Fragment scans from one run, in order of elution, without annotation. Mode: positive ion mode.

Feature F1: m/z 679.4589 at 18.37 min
ProductMz  Rel. Int.
139.9068  5.9
173.1311  5.2
311.2119  5.8
323.2200  7.4
340.7661  5.3
434.0604  5.1
495.0974  4.9
525.2562  5.0
677.3556  5.8
679.4592  100.0

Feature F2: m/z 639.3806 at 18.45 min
ProductMz  Rel. Int.
137.9194  25.2
327.2331  37.6
329.2277  28.0
335.1109  72.8
352.8006  25.6
451.1288  26.0
609.1769  25.6
636.4144  38.8
637.3491  73.2
639.3770  100.0

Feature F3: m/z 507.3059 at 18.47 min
ProductMz  Rel. Int.
155.0657  7.7
176.9791  8.6
200.0922  9.9
287.1340  7.5
304.7524  7.1
337.1141  21.4
421.2040  7.7
429.7170  7.3
460.1457  8.4
507.3082  100.0

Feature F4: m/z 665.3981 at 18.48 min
ProductMz  Rel. Int.
123.1145  7.7
150.0178  9.1
189.9928  8.2
301.1267  8.4
336.1615  9.2
417.2578  8.6
458.1119  8.5
497.2198  16.0
663.4029  53.8
665.3983  100.0

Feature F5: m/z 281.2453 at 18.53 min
ProductMz  Rel. Int.
107.0834  11.5
121.0255  11.1
121.0994  12.3
149.0217  100.0
150.0240  11.8
174.8765  11.9
190.8688  19.8
199.8640  12.1
208.8852  20.6
218.8696  23.3

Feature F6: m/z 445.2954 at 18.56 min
ProductMz  Rel. Int.
185.0112  9.3
201.0193  8.9
253.8450  11.5
277.1074  74.0
278.1057  15.2
354.1704  10.1
375.7215  11.8
376.0260  10.4
443.2960  100.0
445.3011  61.9

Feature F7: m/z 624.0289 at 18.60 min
ProductMz  Rel. Int.
477.9852  5.6
540.0019  13.2
558.0116  4.5
622.0255  100.0

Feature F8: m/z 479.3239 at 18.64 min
ProductMz  Rel. Int.
127.0322  11.0
137.0600  12.0
188.8947  12.2
194.1598  10.1
196.0228  10.0
221.1390  10.1
462.3022  11.7
476.1708  13.0
476.2793  11.0
479.3264  100.0

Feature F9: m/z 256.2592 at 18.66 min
ProductMz  Rel. Int.
115.9601  59.0
126.9650  17.0
130.9991  28.2
132.9957  20.4
185.0087  31.9
192.8678  19.5
207.8769  19.5
210.8839  18.4
233.8945  21.7
256.2601  100.0

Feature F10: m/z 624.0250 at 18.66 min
ProductMz  Rel. Int.
477.9818  5.8
539.9988  14.2
558.0085  4.5
622.0218  100.0

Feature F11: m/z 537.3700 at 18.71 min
ProductMz  Rel. Int.
127.1121  12.8
151.1087  11.8
231.1221  15.5
273.9347  12.4
295.9997  14.0
303.9615  15.3
308.2716  11.6
534.3566  12.3
535.3132  21.2
537.3718  100.0

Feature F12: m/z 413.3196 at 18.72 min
ProductMz  Rel. Int.
111.0419  20.9
143.9530  23.5
173.0831  21.9
196.0363  21.2
283.1001  20.5
300.1349  22.9
312.8253  21.2
388.4132  21.2
396.1967  29.2
413.3183  100.0

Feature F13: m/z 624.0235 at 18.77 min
ProductMz  Rel. Int.
393.9646  4.3
455.9811  4.0
477.9820  5.2
539.9988  13.2
558.0067  4.8
622.0212  100.0

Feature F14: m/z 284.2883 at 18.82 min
ProductMz  Rel. Int.
115.9618  37.2
117.9617  29.3
192.8690  41.3
210.8795  50.4
215.8840  31.9
220.8674  30.3
228.8887  45.2
238.8744  35.3
282.2156  33.5
284.2875  100.0

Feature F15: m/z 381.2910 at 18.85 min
ProductMz  Rel. Int.
121.0976  41.6
149.1283  43.4
151.1442  41.2
167.0680  35.3
237.2109  48.0
269.1701  33.5
303.2961  76.0
321.3068  36.2
338.3379  100.0
379.2000  35.7

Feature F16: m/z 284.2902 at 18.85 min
ProductMz  Rel. Int.
134.0960  33.8
192.8710  38.5
204.8624  31.3
210.8815  36.1
215.8877  24.0
220.8656  31.6
230.8607  20.6
235.8902  28.2
282.2168  28.2
284.2893  100.0

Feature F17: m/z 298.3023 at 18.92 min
ProductMz  Rel. Int.
116.1017  14.1
117.9548  8.0
131.0868  8.6
172.1683  12.5
188.1865  9.2
251.9081  8.4
256.2646  12.0
280.2878  8.4
281.2916  10.1
298.3038  100.0

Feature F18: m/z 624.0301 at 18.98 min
ProductMz  Rel. Int.
477.9861  6.0
540.0040  13.9
558.0128  5.9
622.0266  100.0

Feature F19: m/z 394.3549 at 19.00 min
ProductMz  Rel. Int.
115.9675  2.4
134.0992  16.2
158.9973  2.5
173.0132  1.9
174.9965  2.4
189.0078  2.1
310.8161  1.8
322.2600  2.5
323.2673  4.5
394.3560  100.0

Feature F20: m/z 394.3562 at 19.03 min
ProductMz  Rel. Int.
134.1010  22.3
157.0225  4.0
158.9996  2.5
174.9916  2.7
189.0098  3.5
199.0370  2.6
201.0251  3.5
322.2596  6.9
323.2660  4.8
394.3560  100.0

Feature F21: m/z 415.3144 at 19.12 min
ProductMz  Rel. Int.
171.9804  9.8
187.1547  10.4
203.0667  14.7
215.8938  12.4
257.9244  12.4
263.9028  11.1
302.8080  11.7
354.8121  10.4
355.7713  10.8
415.3145  100.0

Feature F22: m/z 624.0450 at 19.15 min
ProductMz  Rel. Int.
476.0001  4.5
477.9965  4.5
540.0145  15.5
558.0251  5.1
622.0393  100.0

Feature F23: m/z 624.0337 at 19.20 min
ProductMz  Rel. Int.
477.9904  5.4
540.0054  18.6
558.0162  5.6
622.0295  100.0

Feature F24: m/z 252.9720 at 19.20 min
ProductMz  Rel. Int.
113.9635  19.3
115.9629  100.0
117.9598  45.7
119.9528  19.6
130.9982  16.7
133.9708  21.7
190.8734  14.6
200.8703  14.5
208.8872  12.4
231.9035  15.1

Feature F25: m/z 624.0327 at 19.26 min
ProductMz  Rel. Int.
477.9887  5.9
540.0051  13.6
558.0161  4.7
622.0293  100.0

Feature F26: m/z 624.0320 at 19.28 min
ProductMz  Rel. Int.
393.9703  4.2
477.9890  6.3
540.0065  15.6
558.0161  4.9
622.0295  100.0

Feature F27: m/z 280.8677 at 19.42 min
ProductMz  Rel. Int.
149.0222  25.9
188.8578  24.3
188.8767  21.0
190.8726  100.0
191.8727  22.7
200.8676  57.0
208.8828  89.9
213.8887  50.1
218.8661  56.3
231.8985  41.6

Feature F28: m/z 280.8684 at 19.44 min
ProductMz  Rel. Int.
149.0214  21.1
190.8723  100.0
200.8673  29.9
208.8827  62.1
213.8895  33.4
218.8679  47.0
226.8936  18.6
228.8614  21.1
231.9000  26.3
236.8781  30.5

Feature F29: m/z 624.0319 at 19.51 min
ProductMz  Rel. Int.
477.9886  6.3
540.0053  12.1
558.0151  5.1
622.0289  100.0

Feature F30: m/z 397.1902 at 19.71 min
ProductMz  Rel. Int.
115.9588  100.0
131.9755  26.3
133.9692  47.4
245.9478  26.1
247.9295  20.9
265.9409  21.5
286.9474  20.6
305.9810  27.6
336.9897  19.1
351.9525  19.8

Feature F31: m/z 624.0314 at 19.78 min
ProductMz  Rel. Int.
477.9885  5.5
540.0045  12.1
558.0157  4.2
622.0289  100.0

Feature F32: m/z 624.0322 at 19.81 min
ProductMz  Rel. Int.
477.9880  6.1
540.0044  12.3
558.0158  4.5
622.0289  100.0

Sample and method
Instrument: maXis
Run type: blank
Method: aqueous extract, maXis
Study: Human dataset
Accession: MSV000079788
